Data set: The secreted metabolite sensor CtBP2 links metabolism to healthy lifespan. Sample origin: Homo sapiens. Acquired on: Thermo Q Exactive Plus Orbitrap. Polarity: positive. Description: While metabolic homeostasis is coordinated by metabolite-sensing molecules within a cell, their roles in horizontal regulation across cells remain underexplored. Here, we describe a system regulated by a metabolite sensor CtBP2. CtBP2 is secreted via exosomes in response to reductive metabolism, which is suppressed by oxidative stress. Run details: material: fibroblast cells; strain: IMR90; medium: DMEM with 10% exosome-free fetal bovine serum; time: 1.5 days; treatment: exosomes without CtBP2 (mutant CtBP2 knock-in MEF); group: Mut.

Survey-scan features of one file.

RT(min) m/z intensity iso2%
5.78 93.056 1.5e4 -
5.78 157.097 1.3e4 -
5.78 131.154 1.2e4 -
5.78 281.197 1.2e4 -
5.78 161.068 1.2e4 -
5.79 122.060 1.3e5 -
5.79 104.107 1.3e5 -
5.79 159.112 9.0e4 -
5.79 116.143 8.0e4 -
5.79 138.581 7.7e4 -
5.79 144.605 6.1e4 -
5.79 132.138 3.0e4 -
5.79 155.081 2.2e4 -
5.79 171.112 2.2e4 -
5.79 98.096 2.2e4 -
5.79 173.128 2.0e4 -
5.79 143.115 1.9e4 -
5.79 173.092 1.5e4 -
5.79 163.976 1.2e4 -
5.80 129.138 3.1e4 -
5.80 148.096 1.3e4 -
5.81 276.155 1.1e5 -
5.81 147.594 6.7e4 -
5.81 294.180 2.3e4 -
5.82 123.055 4.2e4 -
5.82 764.138 2.0e4 -
5.83 288.203 5.4e4 3
5.83 145.107 2.8e4 -
5.84 204.134 4.1e4 -
5.84 131.573 3.1e4 -
5.84 142.097 3.1e4 -
5.85 125.071 1.0e5 -
5.85 285.119 4.4e4 -
5.85 290.145 2.9e4 -
5.85 143.063 1.9e4 -
5.85 284.135 1.8e4 -
5.85 189.134 1.6e4 -
5.86 129.102 7.0e4 -
5.86 127.086 6.2e4 -
5.86 137.029 2.5e4 -
5.86 120.102 1.5e4 -
5.86 100.112 1.5e4 -
5.87 152.105 1.5e4 -
5.88 152.584 6.0e4 -
5.88 304.161 5.3e4 -
5.88 143.579 2.4e4 -
5.89 161.597 1.8e4 -
5.91 350.537 1.3e4 -
5.92 69.113 3.9e4 -
5.93 271.103 7.6e4 -
5.93 285.119 3.6e4 -
5.94 312.639 2.1e4 -
5.94 115.050 1.4e4 -
5.94 179.128 1.1e5 -
5.94 205.154 7.8e4 -
5.94 357.249 5.2e4 -
5.94 290.145 4.4e4 -
5.94 145.576 1.8e4 -
5.95 115.086 7.8e4 -
5.95 155.592 3.5e4 -
5.95 310.176 2.9e4 -
5.95 163.594 1.2e4 -
5.96 134.117 2.4e4 -
5.96 156.042 1.7e4 -
5.97 736.107 1.9e4 -
5.97 116.090 1.3e4 -
5.97 153.042 1.3e4 -
5.98 106.086 9.5e4 -
5.98 369.249 3.3e4 -
5.98 172.120 1.4e4 -
5.99 185.128 1.2e5 -
6.01 727.107 4.7e4 -
6.01 107.090 4.4e4 -
6.01 137.029 3.4e4 -
6.01 88.076 2.3e4 -
6.01 223.165 2.3e4 -
6.01 132.102 2.2e4 -
6.01 100.112 1.4e4 -
6.01 151.045 1.2e4 -
6.01 118.086 1.3e5 -
6.01 319.139 4.4e4 -
6.01 160.073 1.9e4 -
6.01 104.070 1.8e4 -
6.03 87.044 6.1e4 -
6.03 338.182 1.2e4 -
6.05 725.091 1.3e5 -
6.05 120.102 1.2e5 -
6.05 207.134 2.0e4 -
6.05 142.026 1.6e4 -
6.07 167.013 3.5e4 -
6.07 90.091 1.8e4 -
6.08 132.958 1.7e4 -
6.10 407.665 1.7e4 -
6.11 203.150 2.5e4 -
6.11 119.019 2.3e4 17
6.11 267.441 1.5e4 -
6.12 400.658 4.0e4 -
6.13 188.115 7.7e4 -
6.13 206.152 7.5e4 -
6.13 170.980 1.2e4 -
